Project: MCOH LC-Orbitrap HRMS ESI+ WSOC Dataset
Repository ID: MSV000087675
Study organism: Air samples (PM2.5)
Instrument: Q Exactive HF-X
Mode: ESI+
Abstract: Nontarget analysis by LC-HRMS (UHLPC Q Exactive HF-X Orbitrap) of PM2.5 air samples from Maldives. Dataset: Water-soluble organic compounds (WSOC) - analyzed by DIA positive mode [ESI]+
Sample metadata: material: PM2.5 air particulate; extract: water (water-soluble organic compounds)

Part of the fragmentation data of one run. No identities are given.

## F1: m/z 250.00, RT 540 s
peak_mz | intensity
:--- | :---
53.0389 | 120
55.0545 | 72
59.0606 | 999
65.0387 | 169
67.0544 | 74
77.0409 | 87
79.0590 | 140
81.0773 | 81
91.0594 | 280
93.0742 | 101
95.0535 | 195
95.0899 | 66
97.0681 | 68
99.0474 | 132
105.0460 | 100
105.0711 | 79
107.0868 | 77
109.0648 | 89
115.0543 | 140
121.0648 | 69
128.0621 | 75
135.0804 | 70

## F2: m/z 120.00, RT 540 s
peak_mz | intensity
:--- | :---
53.0389 | 76
55.0545 | 167
58.0654 | 229
59.0606 | 56
59.0732 | 168
60.0446 | 680
62.9292 | 61
65.0387 | 138
67.0543 | 155
69.0700 | 65
72.0444 | 999
79.0590 | 153
81.0772 | 75
91.0594 | 263
95.0534 | 99
96.0487 | 57
96.0725 | 76
100.0790 | 101
105.0459 | 62
105.0711 | 63
110.0600 | 90
118.0862 | 141

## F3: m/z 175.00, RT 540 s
peak_mz | intensity
:--- | :---
51.0233 | 229
53.0389 | 207
55.0545 | 367
63.9287 | 188
65.0387 | 339
67.0544 | 249
72.0444 | 539
73.0760 | 999
79.0590 | 295
81.0772 | 286
83.0930 | 250
91.0594 | 398
93.0741 | 279
95.0534 | 367
95.0898 | 191
102.0937 | 213
105.0711 | 213
107.0867 | 274
109.0648 | 212
134.0964 | 444
155.1542 | 280
162.0913 | 198

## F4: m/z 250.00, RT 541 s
peak_mz | intensity
:--- | :---
51.0233 | 61
53.0389 | 136
55.0181 | 73
55.0545 | 75
59.0606 | 999
65.0387 | 190
67.0543 | 83
77.0409 | 86
79.0590 | 149
81.0772 | 81
91.0594 | 282
93.0741 | 88
95.0534 | 193
95.0898 | 65
99.0474 | 117
105.0459 | 93
105.0711 | 80
107.0867 | 72
109.0648 | 86
115.0542 | 134
121.0648 | 60
128.0620 | 76

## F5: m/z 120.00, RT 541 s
peak_mz | intensity
:--- | :---
53.0389 | 78
55.0545 | 162
58.0654 | 218
59.0732 | 150
60.0446 | 685
62.9292 | 59
65.0387 | 133
67.0543 | 145
69.0700 | 67
72.0444 | 999
79.0590 | 154
81.0773 | 80
91.0594 | 260
95.0535 | 90
96.0487 | 57
96.0725 | 63
100.0791 | 92
105.0459 | 57
105.0711 | 60
110.0600 | 95
114.0914 | 55
118.0862 | 128

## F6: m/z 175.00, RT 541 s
peak_mz | intensity
:--- | :---
55.0545 | 340
62.9292 | 212
63.9288 | 212
65.0387 | 327
67.0544 | 222
72.0444 | 508
73.0760 | 999
79.0590 | 301
81.0772 | 255
83.0931 | 245
91.0594 | 403
93.0741 | 284
95.0534 | 330
95.0898 | 207
102.0937 | 202
105.0711 | 203
107.0868 | 271
109.0648 | 220
134.0964 | 468
138.9928 | 270
155.1543 | 308
162.0913 | 211

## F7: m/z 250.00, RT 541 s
peak_mz | intensity
:--- | :---
53.0389 | 128
55.0182 | 74
55.0546 | 80
59.0606 | 999
65.0387 | 167
67.0544 | 82
77.0409 | 78
79.0590 | 133
81.0773 | 81
91.0594 | 276
93.0742 | 87
95.0535 | 175
95.0899 | 60
97.0681 | 60
99.0475 | 120
105.0460 | 90
105.0711 | 79
107.0868 | 70
109.0649 | 84
115.0543 | 133
123.0805 | 63
128.0621 | 71

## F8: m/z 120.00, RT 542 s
peak_mz | intensity
:--- | :---
51.0233 | 55
53.0389 | 79
55.0545 | 162
58.0290 | 65
58.0654 | 237
59.0606 | 53
59.0732 | 165
60.0446 | 682
62.9292 | 62
65.0387 | 137
67.0543 | 145
69.0700 | 66
72.0444 | 999
79.0590 | 155
81.0772 | 84
91.0594 | 278
95.0534 | 81
96.0725 | 57
100.0791 | 108
105.0711 | 63
110.0600 | 89
118.0862 | 129

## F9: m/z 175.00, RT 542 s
peak_mz | intensity
:--- | :---
51.0233 | 213
53.0389 | 214
55.0545 | 319
63.9287 | 208
65.0387 | 330
67.0543 | 229
72.0444 | 458
73.0760 | 999
79.0590 | 280
81.0772 | 270
83.0930 | 247
91.0594 | 416
93.0741 | 280
95.0534 | 329
95.0898 | 214
105.0711 | 204
107.0867 | 244
109.0648 | 208
134.0964 | 490
138.9927 | 254
155.1542 | 248
162.0912 | 202

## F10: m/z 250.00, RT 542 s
peak_mz | intensity
:--- | :---
51.0233 | 72
53.0389 | 156
55.0182 | 78
55.0545 | 85
59.0606 | 999
65.0387 | 200
67.0543 | 91
77.0409 | 101
79.0590 | 169
81.0772 | 84
91.0594 | 310
93.0741 | 100
95.0534 | 218
97.0681 | 69
99.0474 | 122
105.0460 | 98
105.0711 | 91
107.0868 | 77
109.0648 | 83
115.0542 | 163
121.0648 | 74
128.0621 | 87

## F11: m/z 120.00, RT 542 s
peak_mz | intensity
:--- | :---
53.0389 | 95
55.0545 | 193
58.0654 | 255
59.0606 | 66
59.0732 | 185
60.0446 | 729
62.9292 | 80
65.0387 | 148
67.0543 | 167
69.0700 | 77
72.0444 | 999
79.0590 | 158
81.0772 | 81
91.0594 | 277
95.0534 | 104
96.0487 | 64
96.0725 | 71
100.0791 | 105
105.0460 | 61
105.0711 | 75
110.0601 | 94
118.0862 | 159

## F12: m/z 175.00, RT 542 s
peak_mz | intensity
:--- | :---
51.0233 | 231
53.0389 | 235
55.0545 | 410
62.9292 | 244
65.0387 | 389
67.0543 | 256
72.0444 | 477
73.0760 | 999
79.0590 | 310
81.0772 | 305
83.0930 | 254
91.0594 | 466
93.0741 | 323
95.0534 | 363
95.0898 | 226
105.0711 | 214
107.0867 | 270
109.0648 | 230
134.0964 | 577
138.9927 | 316
155.1542 | 285
162.0912 | 248
